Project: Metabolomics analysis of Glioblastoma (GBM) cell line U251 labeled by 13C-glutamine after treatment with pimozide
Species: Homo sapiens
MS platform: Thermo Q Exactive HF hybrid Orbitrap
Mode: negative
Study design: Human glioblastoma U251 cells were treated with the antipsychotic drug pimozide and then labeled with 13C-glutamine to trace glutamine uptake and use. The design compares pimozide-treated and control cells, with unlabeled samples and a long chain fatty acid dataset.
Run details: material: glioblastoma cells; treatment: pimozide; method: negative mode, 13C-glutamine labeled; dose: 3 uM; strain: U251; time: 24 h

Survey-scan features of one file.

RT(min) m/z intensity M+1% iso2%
4.76 87.045 1.9e5 - -
4.76 159.007 1.8e5 - -
4.76 175.061 2.0e5 - -
4.76 145.924 2.8e5 - -
4.76 116.921 2.0e5 - -
4.76 249.032 1.8e5 - -
4.77 148.007 3.5e5 - -
4.77 342.087 7.4e5 16 5
4.77 210.986 1.9e5 - -
4.78 212.911 4.1e5 - -
4.78 226.978 1.0e6 4 -
4.78 248.960 3.8e5 - -
4.78 306.026 2.5e5 - -
4.78 119.035 1.8e5 - -
4.79 209.095 2.5e5 - -
4.79 192.034 1.4e6 7 5
4.80 364.102 3.5e5 - -
4.80 378.118 2.0e5 - -
4.80 411.143 5.8e5 19 -
4.80 384.130 1.9e5 - -
4.81 160.062 4.6e5 - -
4.81 316.081 4.1e5 - -
4.81 334.022 3.3e5 - -
4.81 349.013 2.9e5 - -
4.81 355.002 2.0e5 - -
4.81 113.003 1.7e5 - -
4.81 133.051 1.3e6 4 -
4.81 459.195 1.3e6 22 -
4.81 277.086 6.5e5 - -
4.81 352.161 4.5e5 - -
4.81 346.112 3.3e5 - -
4.81 287.011 1.9e5 - -
4.81 334.996 1.7e5 - -
4.81 146.082 1.3e6 9 -
4.81 204.993 4.3e5 - -
4.81 273.030 3.6e5 - -
4.81 88.040 9.1e5 - -
4.81 342.967 4.7e5 - -
4.81 316.034 3.0e5 - -
4.81 330.101 3.0e5 16 -
4.81 331.022 2.8e5 - -
4.81 276.061 2.7e5 - -
4.81 348.111 2.2e5 - -
4.81 378.945 1.1e6 - -
4.81 380.941 9.8e5 14 31
4.81 317.022 9.3e5 - -
4.81 301.026 3.1e5 - -
4.81 337.002 3.0e5 37 -
4.81 226.994 2.7e5 - -
4.82 284.999 4.3e5 - -
4.82 344.964 3.0e5 - -
4.82 235.003 2.1e5 - -
4.82 193.815 2.1e5 - -
4.82 302.990 1.9e5 - -
4.82 129.019 9.1e5 - -
4.82 303.082 8.5e5 11 -
4.82 363.026 5.8e5 24 -
4.82 352.998 4.5e5 13 -
4.82 267.009 4.5e5 - -
4.82 135.895 3.2e5 - -
4.82 299.016 2.5e5 - -
4.82 136.892 9.4e5 - -
4.82 201.802 4.2e5 - -
4.82 285.126 4.1e5 - -
4.82 579.026 2.0e5 - -
4.82 152.997 2.0e5 - -
4.83 234.044 3.7e5 13 -
4.84 231.044 5.0e5 9 -
4.84 185.057 1.8e5 - -
4.85 71.014 2.6e5 - -
4.85 98.939 2.3e5 - -
4.86 145.924 3.2e5 - -
4.86 272.980 2.4e5 - -
4.86 153.868 7.3e5 - -
4.86 101.934 5.0e5 - -
4.86 161.914 2.2e5 - -
4.86 224.827 1.7e5 - -
4.86 155.866 4.7e5 - -
4.86 116.921 2.6e5 - -
4.86 146.966 2.4e5 - -
4.86 222.830 1.8e5 - -
4.86 540.330 2.1e5 29 -
4.87 189.921 1.8e5 - -
4.87 118.924 9.3e5 - -
4.87 101.941 1.7e5 - -
4.88 137.010 4.2e5 - -
4.89 181.051 5.3e5 9 -
4.89 252.087 1.4e6 13 1
4.90 216.944 6.2e5 14 8
4.90 220.958 5.3e5 - -
4.90 76.039 2.9e5 - -
4.90 120.029 2.5e5 - -
4.90 99.009 1.8e5 - -
4.90 73.029 5.3e5 5 -
4.90 128.933 4.8e5 - -
4.91 126.936 7.5e5 - -
4.91 215.936 1.8e5 - -
4.91 82.946 1.7e5 - -
4.91 207.013 2.5e5 - -
4.91 171.947 1.8e5 - -
4.92 100.926 3.3e5 - -
4.92 157.931 3.3e5 - -
4.92 128.010 2.2e5 - -
4.93 126.905 4.7e5 - -
4.94 315.833 3.0e5 - -
4.95 261.070 2.3e5 16 -
4.96 189.033 2.8e5 5 5
4.96 96.960 2.5e5 - -
4.96 124.991 9.7e5 - -
4.96 215.876 2.2e5 - -
4.96 213.880 5.1e5 - -
4.97 216.087 1.2e6 10 1
4.97 204.087 1.0e6 - -
4.97 317.830 2.3e5 15 -
4.97 144.030 2.2e5 - -
4.97 177.903 2.0e5 - -
4.98 252.064 1.7e5 - -
4.98 203.002 1.0e6 8 4
4.98 177.040 5.3e5 7 -
4.98 84.951 2.7e5 - -
4.98 254.989 1.7e5 - -
4.99 82.954 7.8e5 - -
4.99 175.025 4.5e5 7 -
5.00 260.970 2.9e5 17 -
5.00 243.967 2.4e5 14 -
5.00 323.884 2.0e5 - -
5.00 99.045 3.8e5 7 -
5.00 285.910 3.1e5 10 60
5.00 321.887 2.3e5 - -
5.00 215.973 2.0e5 - -
5.02 160.842 3.2e5 - -
5.02 259.815 1.3e6 - -
5.02 251.059 3.4e5 - -
5.02 261.812 1.8e5 - -
5.03 94.995 3.0e5 - -
5.04 132.049 5.0e5 - -
5.04 288.876 2.9e5 - -
5.04 131.045 2.7e5 - -
5.04 290.873 2.6e5 - -
5.04 353.904 2.6e5 - -
5.04 227.960 1.8e5 - -
5.04 293.893 1.1e6 - -
5.04 295.890 9.9e5 - -
5.04 149.008 7.1e5 - -
5.04 232.977 6.6e5 - -
5.04 201.039 3.7e5 - -
5.04 251.951 3.4e5 - -
5.04 297.887 3.2e5 - -
5.04 355.901 1.8e5 - -
5.04 162.839 3.1e5 - -
5.04 153.001 2.0e5 - -
5.05 202.997 3.2e5 - -
5.05 129.039 2.6e5 - -
5.05 224.989 1.7e5 - -
5.06 169.834 2.0e5 - -
5.06 185.007 2.8e5 - -
5.06 258.818 2.7e5 - -
5.06 253.826 2.4e5 - -
5.06 256.822 2.9e5 - -
5.07 219.845 2.1e5 - -
5.09 236.059 5.4e5 - -
5.10 299.055 3.2e5 7 -
5.10 160.061 1.3e6 - -
5.10 209.041 2.4e5 - -
5.11 284.837 2.4e5 - -
5.12 178.018 2.5e5 - -
5.12 205.073 3.3e5 - -
5.12 222.830 1.1e6 - -
5.12 224.827 1.1e6 2 30
5.12 207.918 2.1e5 - -
5.13 150.889 2.0e5 - -
5.13 129.976 5.9e5 - -
5.13 195.906 2.3e5 - -
5.13 221.874 2.0e5 - -
5.13 249.848 5.3e5 - -
5.13 247.891 4.6e5 27 28
5.13 63.992 4.0e5 - -
5.13 162.914 2.3e5 - -
5.13 246.894 1.7e5 - -
5.14 251.845 3.4e5 - -
5.14 62.985 2.3e5 - -
5.14 244.896 2.0e5 - -
5.14 214.880 1.2e6 - -
5.14 287.984 8.0e5 14 27
5.14 216.877 4.2e5 4 16
5.15 282.840 3.7e5 - -
5.15 210.007 3.0e5 - -
5.15 347.103 2.6e5 - -
5.15 352.119 1.9e5 - -
5.15 187.861 3.8e5 - -
5.15 189.858 2.6e5 - -
5.16 243.087 1.8e5 - -
5.18 305.044 2.0e5 - -
5.19 319.089 1.7e5 16 -
5.19 265.082 2.8e5 - -
5.19 292.070 2.3e5 11 30
5.20 175.025 6.4e5 8 -
5.20 153.001 1.8e5 - -
5.22 72.993 1.7e5 - -
5.23 203.056 2.1e5 - -
5.24 291.882 1.7e5 - -
5.27 145.051 2.5e5 - -
5.28 329.085 4.0e5 12 -
5.28 266.089 1.7e5 8 -
5.28 134.047 6.5e5 6 -
5.28 326.110 2.5e5 - -
5.29 119.035 4.4e5 - -
5.30 289.067 1.1e6 12 -
5.30 306.058 9.6e5 10 -
5.30 248.079 1.9e5 - -
5.32 524.297 2.4e5 27 -
5.34 522.282 7.5e5 26 -
5.34 181.072 4.0e5 - -
5.34 171.043 2.1e5 - -
5.36 232.853 1.7e5 - -
5.36 160.935 2.6e5 - -
5.37 195.811 1.4e6 - -
5.37 621.304 4.7e5 31 16
5.37 496.267 2.6e5 27 -
5.37 197.808 1.7e6 - -
5.37 201.802 1.7e5 - -
5.38 199.805 8.1e5 - -
5.38 599.319 3.4e5 33 5
5.38 190.018 2.2e5 - -
5.39 189.040 9.1e5 - -
5.39 494.252 2.0e5 - -
5.39 619.289 3.9e5 36 -
5.40 597.304 6.3e5 28 -
5.41 111.009 3.4e5 - -
5.41 115.022 3.2e5 14 -
5.41 88.039 3.0e5 - -
5.41 178.026 1.6e6 5 -
5.41 129.019 1.3e6 8 9
5.41 190.072 1.2e6 8 -
5.41 133.033 1.1e6 3 -
5.41 176.019 1.0e6 - -
5.41 204.944 4.1e5 - -
5.41 132.029 3.2e5 - -
5.41 85.029 2.2e5 12 22
5.41 201.999 2.2e5 - -
5.41 185.022 1.8e5 - -
5.44 174.023 1.8e5 - -
5.44 162.042 1.9e5 - -
5.45 569.273 2.1e5 27 -
5.47 133.014 3.2e5 - -
5.47 169.834 8.6e5 - -
5.47 134.865 6.0e5 - -
5.47 171.831 4.6e5 - -
5.48 167.837 6.4e5 - -
5.49 136.863 2.4e5 - -
5.50 315.833 9.8e5 13 -
5.50 132.868 6.3e5 - -
5.51 317.830 7.4e5 - -
5.51 215.876 4.9e5 - -
5.54 213.880 1.2e6 - -
5.54 246.936 4.0e5 - -
5.54 194.906 1.5e6 - -
5.55 218.067 1.4e6 - -
5.55 319.826 1.7e5 - -
5.55 177.903 4.8e5 - -
5.55 260.965 3.3e5 13 -
5.55 195.905 2.3e5 - -
5.56 187.942 4.2e5 - -
5.56 248.932 2.1e5 - -
5.57 170.024 2.1e5 - -
5.57 146.028 6.4e5 - -
5.57 208.934 2.7e5 - -
5.57 209.045 2.4e5 - -
5.57 262.962 2.0e5 - -
5.60 185.022 2.3e5 - -
5.63 306.912 2.9e5 - -
5.63 361.780 2.7e5 - -
5.63 324.922 2.4e5 - -
5.63 359.782 2.0e5 - -
5.64 255.735 2.1e5 - -
5.64 254.881 1.7e5 - -
5.64 345.718 8.6e5 7 69
5.64 257.733 5.6e5 - -
5.64 206.789 5.4e5 - -
5.64 343.721 4.0e5 7 -
5.64 180.842 3.7e5 - -
5.64 303.681 3.4e5 - -
5.64 241.757 3.0e5 - -
5.64 305.678 2.0e5 - -
5.64 199.816 2.0e5 - -
5.64 243.754 1.9e5 - -
5.64 239.760 1.9e5 - -
5.64 178.844 3.6e5 - -
5.64 250.738 2.2e5 - -
5.64 305.763 2.1e5 - -
5.64 304.915 1.8e5 - -
5.64 259.731 5.7e5 - -
5.64 222.764 4.7e5 - -
5.64 204.791 3.5e5 - -
5.64 208.786 2.5e5 - -
5.64 326.919 2.0e5 - -
5.65 662.101 6.1e5 27 -
5.65 224.762 3.5e5 - -
5.65 261.729 2.1e5 - -
5.65 220.766 2.0e5 - -
5.66 227.970 6.4e5 - -
5.66 225.972 6.4e5 - -
5.66 213.784 4.4e5 - -
5.66 180.813 2.7e5 - -
5.66 178.815 5.3e5 - -
5.66 176.817 3.2e5 - -
5.66 215.781 3.0e5 - -
5.66 211.786 2.1e5 - -
5.69 98.025 2.7e5 - -
5.69 245.947 2.1e5 28 -
5.69 287.982 2.0e5 - -
5.69 193.073 3.7e5 - -
5.71 276.054 3.7e5 15 -
5.71 245.970 2.7e5 - -
5.71 129.019 1.1e6 - -
5.71 116.035 4.6e5 - -
5.71 165.019 3.7e5 - -
5.71 128.035 3.6e5 - -
5.71 131.035 2.9e5 - -
5.71 144.067 1.9e5 - -
5.71 121.029 2.2e5 - -
5.71 277.038 1.7e5 - -
5.72 303.049 2.7e5 12 -
5.72 134.036 2.5e5 - -
5.75 94.981 9.2e5 - -
5.75 169.834 7.1e5 - -
5.75 171.831 3.7e5 - -
5.75 218.962 1.9e5 - -
5.75 114.030 4.6e5 - -
5.76 167.837 5.3e5 - -
5.76 155.010 1.0e6 6 7
5.76 111.020 6.4e5 - -
5.76 158.020 2.5e5 - -
5.76 159.023 7.6e5 - -
5.77 369.860 1.8e5 - -
5.77 270.910 3.0e5 - -
5.78 272.907 1.8e5 9 -
5.78 232.853 1.9e5 - -
5.80 162.023 5.2e5 - -
5.80 228.980 2.6e5 - -
5.80 187.072 7.6e5 9 -
5.81 246.001 2.0e5 - -
5.81 177.040 1.9e5 - -
5.81 267.016 1.7e5 - -
5.81 244.005 5.6e5 - -
5.81 305.045 2.0e5 - -
5.81 207.049 3.3e5 - -
5.81 210.931 2.4e5 - -
5.82 226.985 1.4e6 11 -
5.82 232.059 1.2e6 - -
5.82 176.056 7.6e5 8 -
5.82 269.054 7.5e5 9 32
5.82 147.044 6.7e5 - -
5.82 324.913 5.5e5 14 77
5.82 193.026 4.6e5 13 -
5.82 260.059 4.5e5 - -
5.82 302.966 3.4e5 - -
5.82 304.961 1.9e5 - -
5.82 132.900 1.8e5 - -
5.82 155.866 1.7e6 - -
5.82 260.965 7.7e5 13 58
5.82 167.018 6.8e5 - -
5.82 159.030 4.3e5 - -
5.82 154.869 2.9e5 - -
5.82 157.863 2.8e5 - -
5.82 222.030 2.6e5 - -
5.82 195.013 1.8e5 - -
5.82 156.866 1.8e5 - -
5.84 94.925 2.4e5 - -
5.84 235.072 1.9e5 - -
5.87 172.842 9.2e5 - -
5.87 174.840 8.5e5 - -
5.87 234.850 2.5e5 - -
5.87 329.856 1.9e5 - -
5.87 253.826 1.0e6 - -
5.87 261.812 8.6e5 8 -
5.87 179.841 5.7e5 - -
5.87 221.842 5.3e5 - -
5.87 181.838 4.8e5 - -
5.87 315.833 4.3e5 - -
5.87 203.799 3.5e5 - -
5.87 176.837 3.2e5 - -
5.87 327.859 2.1e5 - -
5.87 196.811 6.9e5 - -
5.88 169.834 5.3e5 - -
5.88 256.822 1.2e6 - -
5.88 258.818 1.2e6 - -
5.88 198.808 8.5e5 - -
5.88 167.837 4.1e5 - -
5.88 317.830 3.7e5 - -
5.88 232.853 3.4e5 - -
5.88 171.832 3.0e5 - -
5.88 177.845 1.9e5 - -
5.88 157.037 8.2e5 - -
5.88 219.845 7.9e5 - -
5.88 260.815 4.0e5 - -
5.92 187.043 6.2e5 - -
5.92 189.039 8.1e5 - -
5.92 243.062 5.6e5 17 -
5.92 290.928 4.0e5 11 -
